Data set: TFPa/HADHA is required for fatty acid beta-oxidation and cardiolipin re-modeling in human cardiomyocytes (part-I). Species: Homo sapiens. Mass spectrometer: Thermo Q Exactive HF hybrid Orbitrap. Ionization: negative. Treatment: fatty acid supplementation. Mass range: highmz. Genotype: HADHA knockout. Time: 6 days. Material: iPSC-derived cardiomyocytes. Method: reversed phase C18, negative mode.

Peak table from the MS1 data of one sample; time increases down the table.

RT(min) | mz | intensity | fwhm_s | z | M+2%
5.30 | 1616.1259 | 2.8e4 | 4 | 1 | 60
5.30 | 1563.1423 | 8.1e4 | 3 | - | -
5.30 | 1274.8710 | 1.8e4 | 2 | - | -
5.30 | 1584.1342 | 7.4e4 | 4 | 1 | -
5.30 | 1361.9288 | 6.7e4 | 6 | - | -
5.30 | 1550.0829 | 6.0e4 | 3 | 1 | -
5.30 | 1605.1749 | 4.4e4 | 4 | - | -
5.30 | 1545.0967 | 3.9e4 | 2 | 1 | -
5.30 | 1482.8738 | 3.3e4 | 2 | - | -
5.30 | 1364.9390 | 2.0e4 | 4 | - | -
5.30 | 1287.8325 | 1.8e4 | 2 | 1 | -
5.30 | 1570.1311 | 1.7e4 | 3 | - | -
5.31 | 1536.1546 | 7.1e4 | 3 | 1 | -
5.31 | 1482.3119 | 4.0e4 | 2 | 1 | -
5.31 | 1386.9552 | 2.3e4 | 3 | - | -
5.31 | 1407.0547 | 2.2e4 | 4 | - | -
5.31 | 1345.9101 | 2.0e4 | 2 | - | -
5.32 | 1680.2019 | 1.7e4 | 2 | - | -
5.32 | 1886.9081 | 3.3e4 | 3 | 2 | -
5.32 | 1406.0597 | 2.0e4 | 3 | - | -
5.33 | 1608.1395 | 1.3e5 | 3 | 1 | 53
5.33 | 1527.3715 | 2.4e4 | 2 | - | -
5.33 | 1544.0911 | 2.0e4 | 2 | - | -
5.33 | 1527.3261 | 1.9e4 | 2 | - | -
5.33 | 1563.1752 | 5.2e4 | 3 | - | -
5.33 | 1546.1125 | 2.2e4 | 2 | - | -
5.34 | 1594.1225 | 9.6e4 | 4 | 1 | 60
5.34 | 1505.0962 | 3.2e4 | 2 | 1 | -
5.34 | 1522.1084 | 1.1e5 | 4 | 1 | -
5.34 | 1588.1640 | 6.5e4 | 5 | 1 | -
5.34 | 1519.1180 | 2.1e4 | 1 | - | -
5.34 | 1693.2110 | 2.0e4 | 2 | 1 | -
5.34 | 1312.9179 | 1.9e4 | 3 | 2 | -
5.35 | 1398.0307 | 1.1e5 | 2 | 1 | 45
5.35 | 1211.7472 | 3.9e4 | 3 | 1 | 50
5.35 | 1899.9153 | 3.1e4 | 2 | 2 | -
5.35 | 1549.1882 | 3.0e4 | 2 | 1 | 43
5.35 | 1572.1227 | 2.8e4 | 4 | 1 | -
5.35 | 1426.0511 | 2.5e4 | 3 | 1 | -
5.35 | 1325.9265 | 2.4e4 | 2 | 2 | -
5.35 | 1298.0595 | 2.3e4 | 3 | 1 | -
5.35 | 1408.0555 | 1.9e4 | 4 | 1 | -
5.35 | 1634.1536 | 9.1e4 | 2 | 1 | 45
5.35 | 1620.1383 | 6.9e4 | 2 | 1 | 63
5.35 | 1615.1708 | 4.6e4 | 3 | - | -
5.35 | 1586.1647 | 4.6e4 | 6 | 1 | -
5.35 | 1271.0407 | 3.6e4 | 3 | 1 | -
5.35 | 1338.9364 | 2.5e4 | 3 | 2 | -
5.35 | 1631.1889 | 2.5e4 | 4 | - | -
5.35 | 1238.7706 | 2.3e4 | 2 | 1 | 44
5.35 | 1606.1274 | 1.8e4 | 1 | - | -
5.36 | 1557.1302 | 4.3e4 | 6 | - | -
5.36 | 1221.0269 | 2.5e4 | 2 | 1 | -
5.37 | 1654.1985 | 3.7e4 | 2 | 1 | 56
5.37 | 1925.9239 | 2.8e4 | 3 | 2 | -
5.38 | 1600.1489 | 1.3e5 | 6 | 1 | -
5.38 | 1548.1212 | 1.1e5 | 8 | - | -
5.38 | 1940.4408 | 9.9e4 | 4 | - | -
5.38 | 1940.9440 | 6.1e4 | 4 | 1 | -
5.38 | 1575.2143 | 3.0e4 | 2 | 1 | 52
5.38 | 1589.1886 | 2.6e4 | 1 | - | -
5.38 | 1736.1517 | 2.6e4 | 4 | - | -
5.38 | 1247.0435 | 2.1e4 | 2 | 1 | -
5.38 | 1632.1453 | 1.7e4 | 2 | 1 | -
5.38 | 1489.1118 | 1.7e4 | 2 | - | -
5.38 | 1646.1546 | 9.5e4 | 6 | 1 | 46
5.38 | 1915.4215 | 2.3e4 | 4 | - | -
5.39 | 1914.9321 | 4.5e4 | 4 | - | -
5.39 | 1506.1365 | 4.3e4 | 3 | 1 | -
5.39 | 1941.4377 | 3.3e4 | 4 | - | -
5.39 | 1578.8567 | 2.9e4 | 3 | 2 | -
5.39 | 1958.4500 | 2.3e4 | 3 | - | -
5.39 | 1520.1010 | 1.9e4 | 3 | - | -
5.39 | 1662.1764 | 1.1e5 | 5 | 1 | -
5.39 | 1578.4125 | 1.0e5 | 4 | 1 | 51
5.39 | 1504.1303 | 9.8e4 | 4 | - | -
5.39 | 1487.1144 | 9.8e4 | 3 | 1 | -
5.39 | 1578.9261 | 9.1e4 | 3 | - | -
5.39 | 1939.4372 | 9.0e4 | 4 | 2 | -
5.39 | 1912.9150 | 4.5e4 | 5 | 2 | -
5.39 | 1578.4808 | 3.6e4 | 3 | 1 | 46
5.39 | 1470.0881 | 2.3e4 | 1 | 1 | -
5.39 | 1562.0263 | 1.9e4 | 1 | - | -
5.39 | 1937.9276 | 1.7e4 | 2 | - | -
5.40 | 1577.9241 | 8.4e4 | 4 | - | -
5.40 | 1914.4233 | 7.9e4 | 5 | - | -
5.40 | 1579.9320 | 4.1e4 | 4 | - | -
5.40 | 1569.1745 | 3.2e4 | 4 | - | -
5.40 | 1612.1857 | 2.7e4 | 5 | - | -
5.40 | 1959.4555 | 2.4e4 | 2 | - | -
5.40 | 1479.9846 | 1.8e4 | 8 | - | -
5.41 | 1505.1357 | 7.4e4 | 4 | - | -
5.41 | 1733.2326 | 7.1e4 | 2 | - | -
5.41 | 1613.1960 | 2.5e4 | 5 | - | -
5.41 | 1563.1574 | 2.2e4 | 2 | - | -
5.42 | 1556.1333 | 7.3e4 | 7 | - | -
5.42 | 1733.7363 | 4.5e4 | 3 | - | -
5.42 | 1576.9698 | 2.1e4 | 1 | - | -
5.42 | 1338.9356 | 1.7e4 | 2 | - | -
5.42 | 1351.9393 | 9.8e4 | 2 | 2 | -
5.42 | 1549.1191 | 9.1e4 | 7 | - | -
5.42 | 1938.9335 | 5.3e4 | 5 | - | -
5.42 | 1734.2321 | 2.9e4 | 2 | - | -
5.42 | 1263.8263 | 2.7e4 | 4 | - | -
5.43 | 1731.7278 | 5.7e4 | 2 | 2 | -
5.43 | 1946.3089 | 4.2e4 | 3 | 1 | -
5.43 | 1490.0599 | 2.7e4 | 2 | 1 | -
5.43 | 1737.1600 | 2.5e4 | 4 | - | -
5.43 | 1588.1828 | 3.8e4 | 4 | 1 | -
5.43 | 1649.1613 | 2.1e4 | 2 | - | -
5.43 | 1264.8332 | 1.7e4 | 4 | - | -
5.44 | 1451.0874 | 1.1e5 | 3 | 1 | -
5.44 | 1945.3068 | 3.6e4 | 3 | - | -
5.44 | 1499.0694 | 3.5e4 | 2 | - | -
5.44 | 1377.4514 | 2.9e4 | 2 | 2 | -
5.44 | 1952.4462 | 2.8e4 | 4 | - | -
5.44 | 1757.2400 | 2.7e4 | 2 | - | -
5.44 | 1938.4284 | 2.1e4 | 2 | - | -
5.44 | 1952.9458 | 2.1e4 | 4 | - | -
5.45 | 1757.7398 | 3.0e4 | 3 | 1 | -
5.45 | 1450.0848 | 1.2e5 | 3 | - | -
5.45 | 1686.1879 | 6.7e4 | 6 | 1 | 77
5.45 | 1328.0507 | 6.3e4 | 2 | 1 | -
5.45 | 1710.1874 | 3.6e4 | 3 | 1 | -
5.45 | 1965.4503 | 2.5e4 | 2 | - | -
5.45 | 1364.9460 | 2.5e4 | 3 | 2 | -
5.45 | 1650.1666 | 2.4e4 | 5 | 1 | -
5.45 | 1376.9493 | 2.3e4 | 2 | - | -
5.45 | 1696.1690 | 2.1e4 | 3 | 1 | -
5.45 | 1573.1314 | 2.1e4 | 3 | - | -
5.45 | 1453.0957 | 2.0e4 | 3 | - | -
5.45 | 1440.0424 | 2.0e4 | 2 | - | -
5.45 | 1532.1006 | 1.7e4 | 2 | - | -
5.46 | 1236.0247 | 1.3e5 | 3 | 1 | 50
5.46 | 1312.0561 | 1.2e5 | 4 | 1 | 43
5.46 | 1516.0728 | 1.0e5 | 4 | 1 | -
5.46 | 1260.0243 | 7.0e4 | 4 | 1 | -
5.46 | 1664.1850 | 6.5e4 | 2 | 1 | -
5.46 | 1672.1724 | 6.1e4 | 6 | 1 | 52
5.46 | 1300.0551 | 6.1e4 | 3 | - | -
5.46 | 1546.1206 | 5.6e4 | 3 | 1 | -
5.46 | 1599.1385 | 4.3e4 | 5 | - | -
5.46 | 1504.0706 | 3.5e4 | 1 | 1 | 54
5.46 | 1758.2464 | 2.9e4 | 3 | 1 | -
5.46 | 1334.0781 | 2.3e4 | 3 | - | -
5.46 | 1525.1352 | 2.2e4 | 2 | - | -
5.46 | 1965.9513 | 2.1e4 | 2 | - | -
5.46 | 1953.4460 | 2.1e4 | 3 | - | -
5.46 | 1770.2477 | 2.0e4 | 2 | 2 | -
5.46 | 1989.9637 | 2.0e4 | 2 | 1 | -
5.46 | 1356.1015 | 1.9e4 | 2 | 1 | 33
5.46 | 1389.9552 | 2.0e4 | 2 | 2 | -
5.46 | 1659.1769 | 1.7e4 | 2 | - | -
5.47 | 1736.2047 | 3.4e4 | 3 | 1 | 70
5.47 | 1704.2166 | 3.4e4 | 3 | 1 | -
5.47 | 1723.1903 | 3.4e4 | 4 | - | -
5.47 | 1971.3256 | 2.3e4 | 4 | - | -
5.48 | 1378.4586 | 3.6e4 | 4 | 2 | -
5.48 | 1783.7552 | 1.9e4 | 2 | - | -
5.48 | 1972.3282 | 2.1e4 | 4 | 1 | -
5.48 | 1681.2178 | 1.2e5 | 4 | 1 | 25
5.48 | 1712.2050 | 7.7e4 | 6 | 1 | 68
5.48 | 1666.1991 | 7.3e4 | 3 | 1 | 43
5.48 | 1333.0758 | 7.2e4 | 3 | - | -
5.48 | 1382.1180 | 5.8e4 | 3 | 1 | 36
5.48 | 1301.0593 | 5.0e4 | 3 | 1 | -
5.48 | 1494.0792 | 4.2e4 | 2 | - | -
5.48 | 1577.2238 | 3.2e4 | 3 | - | -
5.48 | 1722.1887 | 3.1e4 | 4 | - | -
5.48 | 1724.1948 | 2.6e4 | 3 | 1 | -
5.48 | 1966.4562 | 2.5e4 | 1 | - | -
5.48 | 1563.2014 | 2.3e4 | 3 | - | -
5.48 | 1771.7539 | 2.1e4 | 3 | - | -
5.48 | 1706.2235 | 1.9e4 | 3 | - | -
5.48 | 1991.4644 | 1.8e4 | 1 | - | -
5.49 | 1635.1424 | 4.4e4 | 5 | - | -
5.49 | 1598.1406 | 3.9e4 | 8 | - | -
5.49 | 1379.4611 | 2.0e4 | 3 | - | -
5.49 | 1557.1591 | 1.8e4 | 3 | - | -
5.49 | 1574.1315 | 1.1e5 | 6 | 1 | -
5.49 | 1698.1878 | 9.7e4 | 5 | 1 | 57
5.49 | 1609.1503 | 4.5e4 | 4 | - | -
5.49 | 1684.1755 | 2.5e4 | 4 | 1 | -
5.49 | 1652.1808 | 2.0e4 | 5 | 1 | -
5.50 | 1626.1681 | 1.1e5 | 5 | 1 | -
5.50 | 1608.1683 | 7.0e4 | 4 | - | -
5.50 | 1624.1583 | 4.0e4 | 4 | 1 | -
5.50 | 1459.0623 | 3.2e4 | 5 | - | -
5.50 | 1621.1166 | 2.6e4 | 2 | - | -
5.50 | 1368.1023 | 2.3e4 | 3 | 1 | -
5.50 | 1648.1486 | 2.3e4 | 3 | 1 | -
5.50 | 1224.0238 | 1.9e4 | 2 | 1 | -
5.50 | 1689.1874 | 1.9e4 | 6 | - | -
5.50 | 1408.0391 | 1.7e4 | 2 | 1 | 61
5.51 | 1466.0481 | 7.2e4 | 2 | 1 | -
5.51 | 1572.2130 | 3.7e4 | 4 | - | -
5.51 | 1567.1031 | 3.0e4 | 2 | 1 | 21
5.51 | 1480.1181 | 2.8e4 | 1 | - | -
5.51 | 1276.8348 | 2.3e4 | 3 | - | -
5.51 | 1416.0425 | 1.8e4 | 3 | 1 | -
5.51 | 1595.1109 | 1.7e4 | 3 | 1 | -
5.51 | 1449.1378 | 4.0e4 | 3 | - | -
5.51 | 1464.0351 | 2.1e4 | 2 | 1 | -
5.51 | 1520.1421 | 1.7e4 | 2 | 1 | -
5.52 | 1452.1291 | 1.3e5 | 3 | 1 | -
5.52 | 1249.8139 | 8.7e4 | 4 | 1 | 33
5.52 | 1612.1910 | 6.3e4 | 3 | 1 | -
5.52 | 1638.2075 | 6.0e4 | 3 | 1 | -
5.52 | 1570.1004 | 5.8e4 | 3 | 1 | 52
5.52 | 1573.2138 | 3.8e4 | 4 | - | -
5.52 | 1615.2014 | 3.2e4 | 2 | - | -
5.52 | 1275.8293 | 3.2e4 | 3 | - | -
5.52 | 1566.1092 | 2.7e4 | 2 | - | -
5.52 | 1363.0595 | 2.7e4 | 2 | 1 | 41
5.52 | 1472.1064 | 2.4e4 | 2 | 1 | -
5.52 | 1597.1191 | 2.3e4 | 4 | - | -
5.52 | 1379.9912 | 2.2e4 | 9 | - | -
5.52 | 1471.0785 | 2.0e4 | 2 | - | -
5.52 | 1440.0398 | 1.9e4 | 3 | - | -
5.52 | 1594.1057 | 1.7e4 | 3 | - | -
5.52 | 1329.9249 | 1.7e4 | 4 | 1 | 77
5.53 | 1524.1274 | 1.1e5 | 3 | - | -
5.53 | 1464.1271 | 7.8e4 | 3 | 1 | -
5.53 | 1496.1224 | 6.8e4 | 2 | - | -
5.53 | 1583.1436 | 1.8e4 | 5 | - | -
5.53 | 1463.0728 | 3.5e4 | 5 | - | -
5.54 | 1470.0700 | 7.2e4 | 3 | - | -
5.54 | 1525.1294 | 4.6e4 | 3 | - | -
5.54 | 1466.1341 | 2.3e4 | 2 | - | -
5.54 | 1658.2261 | 6.7e4 | 3 | 1 | -
5.54 | 1499.1385 | 2.4e4 | 4 | - | -
5.55 | 1507.0626 | 1.3e5 | 3 | - | -
5.55 | 1531.1464 | 5.8e4 | 2 | - | -
5.55 | 1563.1512 | 4.0e4 | 2 | - | -
5.55 | 1644.2078 | 3.1e4 | 7 | 1 | -
5.55 | 1561.1310 | 9.9e4 | 6 | - | -
5.55 | 1620.1105 | 4.0e4 | 3 | 1 | 66
5.56 | 1280.0555 | 1.1e5 | 3 | 1 | 43
5.57 | 1531.0987 | 1.3e5 | 3 | - | -
5.57 | 1341.8254 | 1.1e5 | 5 | 1 | -
5.57 | 1636.1388 | 9.4e4 | 3 | 1 | -
5.57 | 1462.0715 | 8.0e4 | 4 | - | -
5.57 | 1480.0719 | 7.6e4 | 4 | 1 | 52
5.57 | 1609.1288 | 7.0e4 | 7 | 1 | 101
5.57 | 1266.8579 | 4.3e4 | 4 | - | -
5.57 | 1380.9402 | 4.3e4 | 4 | 1 | 32
5.57 | 1290.8786 | 3.7e4 | 3 | - | -
5.57 | 1300.0560 | 3.4e4 | 2 | 1 | -
5.57 | 1470.1414 | 3.4e4 | 2 | 1 | 75
5.57 | 1490.0591 | 3.0e4 | 5 | - | -
5.57 | 1327.8094 | 2.7e4 | 4 | 1 | -
5.57 | 1337.8892 | 2.7e4 | 2 | 1 | -
5.57 | 1214.7628 | 2.6e4 | 3 | - | -
5.57 | 1552.3668 | 2.3e4 | 3 | 1 | -
5.57 | 1344.8351 | 2.0e4 | 3 | - | -
5.57 | 1405.9656 | 2.0e4 | 3 | - | -
5.57 | 1292.8795 | 1.8e4 | 3 | - | -
5.57 | 1662.1555 | 1.7e4 | 2 | - | -
5.57 | 1535.3220 | 5.8e4 | 4 | - | -
5.57 | 1314.0716 | 3.0e4 | 4 | - | -
5.58 | 1533.7858 | 2.2e4 | 2 | 2 | -
5.59 | 1303.0663 | 2.4e4 | 3 | - | -
5.59 | 1413.0779 | 1.1e5 | 4 | 1 | 46
5.59 | 1540.1259 | 8.8e4 | 4 | 1 | -
5.59 | 1308.8230 | 8.6e4 | 4 | - | -
5.59 | 1533.8515 | 7.5e4 | 3 | 1 | -
5.59 | 1534.3172 | 7.1e4 | 3 | - | -
5.59 | 1357.0857 | 5.3e4 | 3 | 1 | -
5.59 | 1265.8550 | 5.1e4 | 4 | - | -
5.59 | 1379.9353 | 4.7e4 | 3 | - | -
5.59 | 1343.8322 | 4.5e4 | 4 | - | -
5.59 | 1632.0540 | 3.6e4 | 4 | 1 | -
5.59 | 1441.0261 | 3.3e4 | 5 | - | -
5.59 | 1291.8814 | 3.1e4 | 3 | - | -
5.59 | 1534.3838 | 2.8e4 | 3 | - | -
5.59 | 1267.8627 | 2.5e4 | 1 | - | -
5.59 | 1284.8166 | 2.1e4 | 5 | - | -
5.59 | 1404.9659 | 1.8e4 | 3 | - | -
5.60 | 1307.8193 | 1.1e5 | 4 | - | -
5.60 | 1367.8418 | 6.4e4 | 4 | 1 | 37
5.60 | 1356.0820 | 5.7e4 | 3 | - | -
5.60 | 1549.1010 | 3.1e4 | 4 | - | -
5.60 | 1595.2137 | 3.0e4 | 2 | 1 | 50
5.60 | 1309.0767 | 2.8e4 | 3 | - | -
5.60 | 1638.0667 | 1.8e4 | 2 | - | -
5.60 | 1535.2744 | 3.8e4 | 3 | - | -
5.60 | 1511.3174 | 2.2e4 | 2 | - | -
5.60 | 1471.0784 | 1.8e4 | 1 | - | -
5.60 | 1309.8264 | 3.8e4 | 5 | 1 | -
5.61 | 1390.0789 | 2.5e4 | 6 | 1 | -
5.62 | 1548.0962 | 3.3e4 | 3 | - | -
5.62 | 1582.0797 | 1.3e5 | 3 | 1 | -
5.62 | 1559.0775 | 1.2e5 | 5 | - | -
5.62 | 1608.1235 | 6.9e4 | 6 | - | -
5.62 | 1515.1129 | 6.6e4 | 5 | - | -
5.62 | 1566.0995 | 5.6e4 | 4 | - | -
5.62 | 1531.1405 | 2.9e4 | 3 | - | -
5.62 | 1607.0986 | 2.4e4 | 3 | - | -
5.62 | 1613.1508 | 2.2e4 | 4 | - | -
5.62 | 1639.0747 | 1.9e4 | 2 | 1 | 73
5.63 | 1614.0706 | 2.0e4 | 3 | 1 | 98
5.63 | 1567.1042 | 5.4e4 | 4 | - | -
5.63 | 1525.1003 | 3.1e4 | 2 | - | -
5.63 | 1660.1615 | 2.9e4 | 2 | 1 | -
5.63 | 1434.0923 | 2.7e4 | 2 | 1 | 47
5.63 | 1606.0952 | 2.6e4 | 6 | - | -
5.63 | 1389.0761 | 2.6e4 | 7 | - | -
5.63 | 1621.1390 | 2.3e4 | 3 | - | -
5.63 | 1483.0512 | 1.7e4 | 2 | - | -
5.64 | 1539.1514 | 9.7e4 | 6 | - | -
5.64 | 1491.1211 | 3.3e4 | 2 | - | -
5.64 | 1596.1208 | 2.3e4 | 2 | 1 | -
5.64 | 1571.1099 | 2.6e4 | 1 | 1 | -
5.65 | 1618.1365 | 2.7e4 | 6 | 1 | -
5.65 | 1369.8110 | 1.9e4 | 3 | 1 | -
5.65 | 1523.1447 | 2.5e4 | 2 | - | -
5.66 | 1540.0686 | 1.1e5 | 3 | 1 | 105
5.66 | 1393.8570 | 1.0e5 | 4 | 1 | 33
5.66 | 1568.1219 | 8.3e4 | 4 | 1 | -
5.66 | 1592.1332 | 6.2e4 | 3 | 1 | 90
5.66 | 1560.1340 | 4.0e4 | 4 | 1 | -
5.66 | 1465.0869 | 2.3e4 | 2 | - | -
5.66 | 1456.0772 | 1.8e4 | 4 | 1 | 58
5.66 | 1547.1633 | 1.2e5 | 6 | 1 | -
5.66 | 1576.1261 | 6.1e4 | 3 | 1 | -
5.66 | 1600.0581 | 3.8e4 | 4 | - | -
5.66 | 1379.8422 | 2.7e4 | 3 | 1 | 39
5.66 | 1442.0735 | 2.5e4 | 3 | 1 | -
5.66 | 1607.0772 | 2.2e4 | 2 | 1 | -
5.66 | 1515.0828 | 2.1e4 | 4 | - | -
5.67 | 1601.0605 | 2.7e4 | 4 | - | -
5.67 | 1606.0708 | 2.2e4 | 2 | - | -
5.68 | 1397.0829 | 7.7e4 | 3 | 1 | 48
5.68 | 1249.8650 | 3.3e4 | 4 | 1 | 50
5.68 | 1501.8680 | 2.3e4 | 2 | - | -
5.68 | 1372.0691 | 2.1e4 | 2 | - | -
5.69 | 1498.0689 | 1.3e5 | 3 | - | -
5.69 | 1501.0784 | 1.1e5 | 3 | - | -
5.69 | 1315.0808 | 6.2e4 | 5 | - | -
5.69 | 1311.0711 | 5.7e4 | 2 | 1 | -
5.69 | 1490.0621 | 5.4e4 | 3 | 1 | -
5.69 | 1363.9474 | 3.1e4 | 4 | 1 | -
5.69 | 1275.8906 | 2.3e4 | 3 | - | -
5.69 | 1502.3209 | 2.2e4 | 3 | - | -
5.69 | 1425.0326 | 1.9e4 | 3 | - | -
5.69 | 1460.0840 | 1.7e4 | 1 | - | -
5.69 | 1465.1277 | 3.5e4 | 3 | - | -
5.69 | 1279.8249 | 2.2e4 | 4 | 1 | -
5.70 | 1499.0582 | 1.2e5 | 4 | 1 | -
5.70 | 1480.0888 | 8.0e4 | 4 | - | -
5.70 | 1303.0661 | 5.4e4 | 3 | 1 | 93
5.70 | 1600.1639 | 2.6e4 | 6 | - | -
5.70 | 1274.8877 | 2.5e4 | 4 | - | -
5.70 | 1365.9521 | 2.4e4 | 4 | 1 | -
5.70 | 1371.0651 | 2.1e4 | 4 | - | -
5.70 | 1308.0763 | 1.9e4 | 2 | 1 | -
5.70 | 1587.1701 | 3.5e4 | 8 | - | -
5.70 | 1316.0824 | 3.5e4 | 5 | - | -
5.70 | 1533.0956 | 2.8e4 | 2 | - | -
5.70 | 1482.0851 | 2.1e4 | 2 | 1 | -
5.70 | 1314.0812 | 9.9e4 | 5 | - | -
5.70 | 1614.2101 | 4.2e4 | 4 | 1 | -
5.70 | 1558.1660 | 2.6e4 | 3 | - | -
5.70 | 1601.1871 | 2.2e4 | 3 | - | -
5.71 | 1620.1424 | 2.9e4 | 4 | - | -
5.71 | 1630.1399 | 2.1e4 | 4 | 1 | 62
5.71 | 1484.1658 | 2.1e4 | 3 | 1 | -
5.72 | 1313.0871 | 9.7e4 | 3 | - | -
5.72 | 1556.1436 | 9.5e4 | 6 | 1 | -
5.72 | 1570.1365 | 6.3e4 | 10 | 1 | -
5.72 | 1572.1811 | 5.1e4 | 5 | 1 | -
5.72 | 1533.1227 | 3.1e4 | 5 | - | -
5.72 | 1664.2252 | 2.4e4 | 3 | 1 | 77
5.72 | 1317.0897 | 2.3e4 | 3 | 1 | -
5.72 | 1658.1995 | 2.3e4 | 4 | 1 | -
5.72 | 1636.1534 | 1.9e4 | 5 | - | -
5.72 | 1489.1404 | 1.0e5 | 6 | 1 | -
5.72 | 1644.1482 | 6.6e4 | 5 | 1 | 63
5.72 | 1630.1924 | 2.2e4 | 3 | 1 | -
5.72 | 1559.1795 | 1.7e4 | 3 | - | -
5.73 | 1576.2045 | 6.1e4 | 4 | 1 | -
5.73 | 1540.0899 | 2.6e4 | 2 | - | -
5.73 | 1583.1608 | 1.8e4 | 2 | 1 | -
5.73 | 1682.2347 | 6.5e4 | 3 | 1 | 74
5.73 | 1668.2211 | 4.1e4 | 4 | 1 | -
5.73 | 1601.1613 | 2.0e4 | 3 | - | -
5.73 | 1620.1143 | 1.8e4 | 2 | 1 | 93
5.73 | 1535.1720 | 1.7e4 | 1 | - | -
5.74 | 1510.1812 | 3.0e4 | 2 | - | -
5.74 | 1640.2285 | 2.8e4 | 3 | 1 | -
5.74 | 1652.1953 | 2.1e4 | 4 | 1 | -
5.74 | 1598.2097 | 2.1e4 | 3 | 1 | -
5.74 | 1238.7682 | 3.4e4 | 9 | - | -
5.74 | 1211.0416 | 2.2e4 | 2 | 1 | -
5.75 | 1627.2139 | 1.9e4 | 3 | - | -
5.75 | 1394.0959 | 6.1e4 | 3 | 1 | 35
5.75 | 1401.0458 | 3.5e4 | 5 | - | -
5.75 | 1511.1778 | 3.1e4 | 2 | - | -
5.75 | 1550.0916 | 6.3e4 | 4 | 1 | -
5.75 | 1685.2215 | 3.8e4 | 4 | - | -
